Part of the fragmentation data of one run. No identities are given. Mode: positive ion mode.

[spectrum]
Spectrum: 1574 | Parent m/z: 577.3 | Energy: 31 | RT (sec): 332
|| m/z (Th) || rel_int ||
|| 185.4 || 148 ||
|| 216.9 || 116 ||
|| 265.3 || 680 ||
|| 291.1 || 205 ||
|| 319.4 || 364 ||
|| 325.1 || 171 ||
|| 327.4 || 96 ||
|| 340.3 || 117 ||
|| 407.4 || 110 ||
|| 408.3 || 93 ||
|| 417.0 || 193 ||
|| 419.6 || 265 ||
|| 421.2 || 108 ||
|| 425.3 || 202 ||
|| 432.1 || 146 ||
|| 461.3 || 153 ||
|| 467.1 || 334 ||
|| 473.1 || 102 ||
|| 482.0 || 100 ||
|| 493.2 || 201 ||
|| 503.5 || 179 ||
|| 508.6 || 121 ||
|| 516.1 || 299 ||
|| 517.2 || 438 ||
|| 520.3 || 482 ||
|| 521.3 || 128 ||
|| 530.4 || 458 ||
|| 533.8 || 137 ||
|| 544.4 || 928 ||
|| 545.4 || 999 ||
|| 558.2 || 396 ||
|| 559.2 || 330 ||
|| 560.4 || 430 ||
|| 567.3 || 205 ||
|| 572.1 || 264 ||
|| 577.5 || 139 ||

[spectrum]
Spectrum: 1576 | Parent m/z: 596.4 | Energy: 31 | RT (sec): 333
|| m/z (Th) || rel_int ||
|| 216.5 || 61 ||
|| 217.6 || 58 ||
|| 288.5 || 72 ||
|| 289.1 || 295 ||
|| 289.9 || 261 ||
|| 360.2 || 44 ||
|| 361.1 || 85 ||
|| 361.9 || 102 ||
|| 432.9 || 80 ||
|| 433.9 || 147 ||
|| 504.7 || 31 ||
|| 505.4 || 37 ||
|| 506.1 || 117 ||
|| 577.4 || 247 ||
|| 578.1 || 999 ||
|| 579.1 || 65 ||

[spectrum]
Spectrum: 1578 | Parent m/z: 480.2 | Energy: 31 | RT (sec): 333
|| m/z (Th) || rel_int ||
|| 308.5 || 33 ||
|| 339.3 || 920 ||
|| 419.2 || 96 ||
|| 447.2 || 69 ||
|| 461.5 || 95 ||
|| 462.3 || 999 ||

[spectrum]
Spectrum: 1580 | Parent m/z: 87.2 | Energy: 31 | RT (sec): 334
|| m/z (Th) || rel_int ||
|| 55.1 || 999 ||
|| 57.2 || 86 ||
|| 69.2 || 629 ||

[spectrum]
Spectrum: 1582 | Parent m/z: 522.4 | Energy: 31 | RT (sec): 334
|| m/z (Th) || rel_int ||
|| 184.0 || 327 ||
|| 216.7 || 139 ||
|| 288.9 || 425 ||
|| 359.9 || 31 ||
|| 361.0 || 123 ||
|| 432.9 || 132 ||
|| 489.3 || 42 ||
|| 490.3 || 32 ||
|| 491.4 || 37 ||
|| 503.9 || 297 ||
|| 504.5 || 999 ||
|| 505.1 || 715 ||
|| 522.7 || 55 ||

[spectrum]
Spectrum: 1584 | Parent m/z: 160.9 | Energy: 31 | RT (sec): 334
|| m/z (Th) || rel_int ||
|| 114.1 || 32 ||
|| 117.1 || 111 ||
|| 128.0 || 131 ||
|| 129.0 || 999 ||
|| 133.2 || 44 ||
|| 142.1 || 62 ||
|| 143.0 || 124 ||

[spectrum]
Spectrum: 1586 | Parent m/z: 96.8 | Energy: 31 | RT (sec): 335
|| m/z (Th) || rel_int ||
|| 55.2 || 999 ||
|| 68.9 || 406 ||
|| 79.2 || 219 ||

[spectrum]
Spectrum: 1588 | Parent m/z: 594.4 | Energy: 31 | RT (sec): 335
|| m/z (Th) || rel_int ||
|| 216.8 || 99 ||
|| 288.9 || 645 ||
|| 360.8 || 203 ||
|| 432.1 || 43 ||
|| 433.0 || 202 ||
|| 505.0 || 153 ||
|| 561.4 || 64 ||
|| 562.4 || 41 ||
|| 576.4 || 113 ||
|| 577.1 || 999 ||

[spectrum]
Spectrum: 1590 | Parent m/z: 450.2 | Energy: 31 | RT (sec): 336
|| m/z (Th) || rel_int ||
|| 144.9 || 194 ||
|| 215.4 || 39 ||
|| 216.3 || 58 ||
|| 217.0 || 72 ||
|| 288.9 || 388 ||
|| 346.5 || 30 ||
|| 360.9 || 96 ||
|| 417.3 || 140 ||
|| 418.5 || 52 ||
|| 419.4 || 38 ||
|| 431.3 || 98 ||
|| 432.9 || 999 ||
|| 438.1 || 45 ||

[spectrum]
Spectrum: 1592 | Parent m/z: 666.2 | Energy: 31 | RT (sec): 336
|| m/z (Th) || rel_int ||
|| 216.8 || 99 ||
|| 252.2 || 120 ||
|| 287.2 || 151 ||
|| 288.2 || 133 ||
|| 289.0 || 800 ||
|| 359.5 || 197 ||
|| 360.8 || 303 ||
|| 367.2 || 105 ||
|| 383.4 || 128 ||
|| 385.3 || 247 ||
|| 399.4 || 122 ||
|| 405.3 || 122 ||
|| 431.2 || 999 ||
|| 432.3 || 135 ||
|| 433.1 || 149 ||
|| 437.2 || 139 ||
|| 485.2 || 106 ||
|| 505.0 || 296 ||
|| 507.5 || 103 ||
|| 553.3 || 150 ||
|| 577.2 || 220 ||
|| 591.3 || 116 ||
|| 602.6 || 155 ||
|| 603.7 || 209 ||
|| 604.8 || 334 ||
|| 609.5 || 397 ||
|| 615.4 || 111 ||
|| 629.8 || 149 ||
|| 632.9 || 212 ||
|| 633.6 || 555 ||
|| 634.6 || 228 ||
|| 635.6 || 193 ||
|| 646.5 || 140 ||
|| 647.7 || 683 ||
|| 648.6 || 588 ||
|| 649.2 || 895 ||

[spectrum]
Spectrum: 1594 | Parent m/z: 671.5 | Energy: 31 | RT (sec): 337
|| m/z (Th) || rel_int ||
|| 232.2 || 138 ||
|| 267.0 || 109 ||
|| 281.1 || 105 ||
|| 287.1 || 257 ||
|| 290.9 || 174 ||
|| 299.2 || 118 ||
|| 303.2 || 992 ||
|| 306.1 || 112 ||
|| 311.2 || 113 ||
|| 317.1 || 144 ||
|| 329.0 || 103 ||
|| 352.5 || 189 ||
|| 367.2 || 121 ||
|| 369.5 || 121 ||
|| 370.3 || 119 ||
|| 391.3 || 120 ||
|| 437.0 || 120 ||
|| 447.6 || 132 ||
|| 491.3 || 155 ||
|| 507.6 || 164 ||
|| 558.8 || 107 ||
|| 560.0 || 102 ||
|| 599.6 || 257 ||
|| 600.7 || 180 ||
|| 601.5 || 111 ||
|| 606.6 || 193 ||
|| 611.6 || 164 ||
|| 621.0 || 200 ||
|| 635.1 || 139 ||
|| 635.8 || 190 ||
|| 638.4 || 404 ||
|| 639.2 || 343 ||
|| 640.6 || 243 ||
|| 647.8 || 224 ||
|| 650.4 || 104 ||
|| 652.9 || 999 ||

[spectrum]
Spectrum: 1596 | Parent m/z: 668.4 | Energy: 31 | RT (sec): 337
|| m/z (Th) || rel_int ||
|| 216.7 || 77 ||
|| 217.6 || 43 ||
|| 289.0 || 463 ||
|| 289.9 || 301 ||
|| 359.9 || 34 ||
|| 360.8 || 123 ||
|| 361.9 || 154 ||
|| 431.3 || 121 ||
|| 432.2 || 47 ||
|| 432.9 || 113 ||
|| 434.0 || 209 ||
|| 504.8 || 102 ||
|| 505.9 || 196 ||
|| 577.1 || 61 ||
|| 578.0 || 125 ||
|| 649.5 || 312 ||
|| 650.1 || 999 ||

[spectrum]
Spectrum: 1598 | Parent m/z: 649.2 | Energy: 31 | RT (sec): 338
|| m/z (Th) || rel_int ||
|| 219.4 || 53 ||
|| 279.2 || 77 ||
|| 283.2 || 75 ||
|| 301.3 || 67 ||
|| 321.2 || 178 ||
|| 339.4 || 138 ||
|| 369.3 || 52 ||
|| 371.3 || 52 ||
|| 373.2 || 166 ||
|| 379.1 || 65 ||
|| 393.4 || 57 ||
|| 395.2 || 80 ||
|| 459.7 || 60 ||
|| 503.4 || 57 ||
|| 505.1 || 57 ||
|| 519.7 || 51 ||
|| 545.5 || 62 ||
|| 547.5 || 58 ||
|| 586.7 || 57 ||
|| 587.5 || 61 ||
|| 589.2 || 92 ||
|| 592.1 || 64 ||
|| 598.5 || 75 ||
|| 601.8 || 68 ||
|| 602.4 || 61 ||
|| 603.5 || 98 ||
|| 604.6 || 74 ||
|| 616.4 || 127 ||
|| 617.5 || 208 ||
|| 620.8 || 61 ||
|| 621.4 || 58 ||
|| 629.6 || 163 ||
|| 630.5 || 108 ||
|| 631.6 || 164 ||
|| 640.8 || 84 ||
|| 647.6 || 999 ||

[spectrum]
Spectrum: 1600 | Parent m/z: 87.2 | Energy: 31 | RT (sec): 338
|| m/z (Th) || rel_int ||
|| 55.1 || 999 ||
|| 57.1 || 116 ||
|| 69.1 || 780 ||

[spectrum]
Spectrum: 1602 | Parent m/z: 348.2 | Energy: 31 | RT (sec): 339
|| m/z (Th) || rel_int ||
|| 133.2 || 30 ||
|| 135.0 || 35 ||
|| 159.1 || 33 ||
|| 175.2 || 51 ||
|| 185.1 || 46 ||
|| 191.0 || 36 ||
|| 201.4 || 45 ||
|| 205.2 || 33 ||
|| 213.4 || 31 ||
|| 217.2 || 36 ||
|| 223.0 || 108 ||
|| 257.1 || 40 ||
|| 263.2 || 74 ||
|| 265.2 || 66 ||
|| 266.7 || 45 ||
|| 273.1 || 36 ||
|| 275.1 || 49 ||
|| 277.3 || 50 ||
|| 287.2 || 49 ||
|| 289.2 || 47 ||
|| 291.2 || 96 ||
|| 297.3 || 53 ||
|| 299.5 || 31 ||
|| 303.3 || 74 ||
|| 305.1 || 72 ||
|| 315.1 || 69 ||
|| 316.0 || 56 ||
|| 317.1 || 161 ||
|| 319.3 || 121 ||
|| 320.2 || 79 ||
|| 321.2 || 90 ||
|| 327.0 || 40 ||
|| 329.3 || 222 ||
|| 331.0 || 999 ||
|| 343.2 || 148 ||

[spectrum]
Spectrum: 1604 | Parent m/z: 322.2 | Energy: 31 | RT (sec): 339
|| m/z (Th) || rel_int ||
|| 135.2 || 38 ||
|| 149.2 || 32 ||
|| 161.1 || 35 ||
|| 177.2 || 30 ||
|| 207.1 || 60 ||
|| 221.2 || 103 ||
|| 223.3 || 31 ||
|| 235.2 || 42 ||
|| 269.2 || 107 ||
|| 287.3 || 118 ||
|| 305.4 || 999 ||

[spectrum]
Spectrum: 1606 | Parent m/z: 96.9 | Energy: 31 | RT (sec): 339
|| m/z (Th) || rel_int ||
|| 55.1 || 999 ||
|| 69.2 || 234 ||
|| 79.2 || 619 ||
|| 80.2 || 78 ||

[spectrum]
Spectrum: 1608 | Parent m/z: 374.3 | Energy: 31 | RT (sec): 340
|| m/z (Th) || rel_int ||
|| 149.1 || 99 ||
|| 187.3 || 99 ||
|| 207.1 || 117 ||
|| 221.0 || 183 ||
|| 232.2 || 95 ||
|| 247.1 || 135 ||
|| 265.9 || 106 ||
|| 277.3 || 151 ||
|| 287.1 || 91 ||
|| 290.2 || 98 ||
|| 293.4 || 147 ||
|| 297.5 || 166 ||
|| 299.0 || 148 ||
|| 311.1 || 208 ||
|| 313.2 || 230 ||
|| 314.0 || 165 ||
|| 315.2 || 124 ||
|| 317.2 || 135 ||
|| 323.5 || 148 ||
|| 325.3 || 98 ||
|| 327.2 || 415 ||
|| 329.4 || 136 ||
|| 331.1 || 124 ||
|| 334.5 || 96 ||
|| 339.3 || 115 ||
|| 341.3 || 999 ||
|| 342.4 || 330 ||
|| 343.2 || 325 ||
|| 345.0 || 358 ||
|| 347.4 || 114 ||
|| 355.2 || 959 ||
|| 356.3 || 523 ||
|| 357.2 || 728 ||
|| 358.1 || 200 ||
|| 365.0 || 159 ||
|| 374.7 || 131 ||

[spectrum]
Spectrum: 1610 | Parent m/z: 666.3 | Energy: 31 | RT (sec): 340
|| m/z (Th) || rel_int ||
|| 216.7 || 204 ||
|| 289.0 || 988 ||
|| 319.2 || 43 ||
|| 329.7 || 34 ||
|| 335.2 || 49 ||
|| 337.2 || 35 ||
|| 359.4 || 74 ||
|| 360.8 || 359 ||
|| 385.2 || 102 ||
|| 401.3 || 36 ||
|| 431.3 || 84 ||
|| 432.6 || 280 ||
|| 433.3 || 136 ||
|| 485.3 || 54 ||
|| 503.8 || 36 ||
|| 504.9 || 216 ||
|| 576.8 || 272 ||
|| 591.1 || 46 ||
|| 604.8 || 42 ||
|| 609.3 || 31 ||
|| 633.4 || 152 ||
|| 634.5 || 124 ||
|| 635.6 || 74 ||
|| 647.2 || 101 ||
|| 648.5 || 663 ||
|| 649.2 || 999 ||

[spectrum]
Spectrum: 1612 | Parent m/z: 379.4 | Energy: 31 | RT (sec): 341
|| m/z (Th) || rel_int ||
|| 144.8 || 170 ||
|| 145.7 || 39 ||
|| 216.1 || 102 ||
|| 217.0 || 124 ||
|| 229.3 || 46 ||
|| 288.9 || 330 ||
|| 346.2 || 167 ||
|| 347.2 || 175 ||
|| 360.2 || 95 ||
|| 361.0 || 999 ||
|| 362.1 || 261 ||

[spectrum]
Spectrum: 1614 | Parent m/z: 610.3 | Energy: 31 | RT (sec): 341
|| m/z (Th) || rel_int ||
|| 354.9 || 45 ||
|| 560.3 || 46 ||
|| 575.5 || 41 ||
|| 577.4 || 41 ||
|| 579.5 || 43 ||
|| 591.4 || 174 ||
|| 592.2 || 999 ||
|| 593.3 || 68 ||

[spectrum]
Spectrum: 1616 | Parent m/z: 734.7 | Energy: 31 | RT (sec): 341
|| m/z (Th) || rel_int ||
|| 333.2 || 155 ||
|| 335.3 || 154 ||
|| 351.4 || 187 ||
|| 352.3 || 165 ||
|| 365.3 || 375 ||
|| 367.4 || 313 ||
|| 423.3 || 136 ||
|| 439.3 || 181 ||
|| 451.2 || 141 ||
|| 471.5 || 126 ||
|| 479.3 || 196 ||
|| 578.8 || 172 ||
|| 589.4 || 239 ||
|| 590.5 || 159 ||
|| 593.5 || 149 ||
|| 604.6 || 251 ||
|| 645.4 || 225 ||
|| 647.5 || 437 ||
|| 659.5 || 156 ||
|| 670.3 || 147 ||
|| 671.6 || 160 ||
|| 673.7 || 197 ||
|| 677.5 || 274 ||
|| 687.5 || 225 ||
|| 688.5 || 288 ||
|| 689.4 || 210 ||
|| 690.4 || 164 ||
|| 691.6 || 182 ||
|| 697.8 || 147 ||
|| 701.4 || 913 ||
|| 702.8 || 356 ||
|| 703.5 || 502 ||
|| 711.2 || 174 ||
|| 715.6 || 999 ||
|| 716.6 || 483 ||
|| 717.8 || 556 ||

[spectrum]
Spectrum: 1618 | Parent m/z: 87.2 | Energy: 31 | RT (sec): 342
|| m/z (Th) || rel_int ||
|| 55.2 || 999 ||
|| 57.1 || 65 ||
|| 69.1 || 705 ||
|| 87.2 || 43 ||

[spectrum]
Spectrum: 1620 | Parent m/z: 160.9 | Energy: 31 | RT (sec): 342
|| m/z (Th) || rel_int ||
|| 117.1 || 65 ||
|| 129.0 || 999 ||
|| 142.1 || 34 ||
|| 143.1 || 60 ||

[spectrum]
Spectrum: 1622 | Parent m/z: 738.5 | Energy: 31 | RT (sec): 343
|| m/z (Th) || rel_int ||
|| 217.0 || 49 ||
|| 288.4 || 182 ||
|| 289.1 || 979 ||
|| 359.1 || 31 ||
|| 360.1 || 32 ||
|| 360.9 || 394 ||
|| 431.8 || 125 ||
|| 432.9 || 467 ||
|| 504.4 || 205 ||
|| 505.1 || 300 ||
|| 577.0 || 299 ||
|| 647.8 || 43 ||
|| 648.4 || 58 ||
|| 649.1 || 165 ||
|| 720.3 || 87 ||
|| 721.1 || 999 ||

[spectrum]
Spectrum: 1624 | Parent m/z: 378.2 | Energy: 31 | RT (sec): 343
|| m/z (Th) || rel_int ||
|| 145.0 || 181 ||
|| 181.0 || 210 ||
|| 209.4 || 42 ||
|| 216.6 || 401 ||
|| 225.2 || 173 ||
|| 260.2 || 33 ||
|| 261.2 || 121 ||
|| 289.0 || 299 ||
|| 294.4 || 60 ||
|| 302.8 || 32 ||
|| 307.2 || 31 ||
|| 318.1 || 32 ||
|| 319.3 || 64 ||
|| 321.0 || 42 ||
|| 323.1 || 34 ||
|| 331.1 || 48 ||
|| 332.3 || 31 ||
|| 333.2 || 52 ||
|| 335.0 || 32 ||
|| 345.1 || 77 ||
|| 346.5 || 126 ||
|| 347.3 || 95 ||
|| 348.4 || 32 ||
|| 349.2 || 48 ||
|| 357.3 || 34 ||
|| 359.5 || 122 ||
|| 360.5 || 187 ||
|| 361.1 || 999 ||
|| 362.4 || 41 ||
|| 365.1 || 33 ||
|| 378.3 || 32 ||

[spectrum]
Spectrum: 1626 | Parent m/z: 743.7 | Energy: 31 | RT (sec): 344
|| m/z (Th) || rel_int ||
|| 273.2 || 156 ||
|| 288.9 || 206 ||
|| 290.9 || 108 ||
|| 352.5 || 155 ||
|| 364.5 || 96 ||
|| 434.1 || 105 ||
|| 435.1 || 131 ||
|| 437.2 || 151 ||
|| 458.4 || 107 ||
|| 463.3 || 103 ||
|| 507.8 || 151 ||
|| 508.8 || 139 ||
|| 551.3 || 103 ||
|| 581.1 || 175 ||
|| 594.3 || 134 ||
|| 601.5 || 265 ||
|| 602.5 || 227 ||
|| 603.6 || 181 ||
|| 632.4 || 97 ||
|| 650.2 || 138 ||
|| 657.8 || 131 ||
|| 674.7 || 217 ||
|| 676.2 || 98 ||
|| 681.5 || 339 ||
|| 683.3 || 169 ||
|| 707.9 || 149 ||
|| 708.8 || 107 ||
|| 710.2 || 275 ||
|| 711.3 || 480 ||
|| 712.3 || 190 ||
|| 713.5 || 124 ||
|| 724.3 || 487 ||
|| 725.3 || 999 ||
|| 726.4 || 535 ||
|| 738.9 || 91 ||
|| 743.9 || 135 ||

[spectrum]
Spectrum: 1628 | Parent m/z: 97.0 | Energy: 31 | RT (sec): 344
|| m/z (Th) || rel_int ||
|| 55.1 || 999 ||
|| 69.2 || 740 ||
|| 79.1 || 332 ||
|| 81.4 || 179 ||
|| 97.2 || 447 ||

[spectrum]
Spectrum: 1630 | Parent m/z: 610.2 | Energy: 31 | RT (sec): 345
|| m/z (Th) || rel_int ||
|| 221.1 || 38 ||
|| 267.1 || 163 ||
|| 268.1 || 56 ||
|| 281.2 || 72 ||
|| 311.1 || 63 ||
|| 329.3 || 43 ||
|| 339.3 || 55 ||
|| 355.0 || 784 ||
|| 356.0 || 144 ||
|| 371.0 || 65 ||
|| 483.4 || 31 ||
|| 550.8 || 38 ||
|| 559.3 || 50 ||
|| 560.6 || 46 ||
|| 561.3 || 69 ||
|| 575.5 || 610 ||
|| 576.7 || 37 ||
|| 577.3 || 127 ||
|| 578.4 || 48 ||
|| 579.5 || 44 ||
|| 591.1 || 999 ||
|| 592.2 || 883 ||
|| 593.3 || 640 ||
|| 608.6 || 34 ||

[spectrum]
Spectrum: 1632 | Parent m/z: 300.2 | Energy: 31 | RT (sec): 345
|| m/z (Th) || rel_int ||
|| 156.5 || 70 ||
|| 197.1 || 36 ||
|| 201.0 || 34 ||
|| 211.0 || 35 ||
|| 216.9 || 37 ||
|| 225.0 || 70 ||
|| 229.2 || 36 ||
|| 237.4 || 37 ||
|| 239.0 || 48 ||
|| 240.2 || 52 ||
|| 242.3 || 32 ||
|| 243.2 || 32 ||
|| 245.1 || 52 ||
|| 249.2 || 39 ||
|| 253.1 || 86 ||
|| 255.1 || 182 ||
|| 256.3 || 33 ||
|| 257.2 || 121 ||
|| 265.4 || 31 ||
|| 267.1 || 676 ||
|| 268.3 || 143 ||
|| 269.1 || 163 ||
|| 271.0 || 392 ||
|| 272.1 || 57 ||
|| 273.0 || 113 ||
|| 281.1 || 288 ||
|| 282.3 || 337 ||
|| 283.1 || 999 ||
|| 284.9 || 159 ||
|| 288.9 || 37 ||

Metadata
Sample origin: Rattus norvegicus
MS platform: Thermo Q Exactive Orbitrap
Material: brain tissue
Method: positive mode, reversed phase C18-PFP
Run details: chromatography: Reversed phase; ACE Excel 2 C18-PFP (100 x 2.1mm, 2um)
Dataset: Cocaine administration and withdrawal
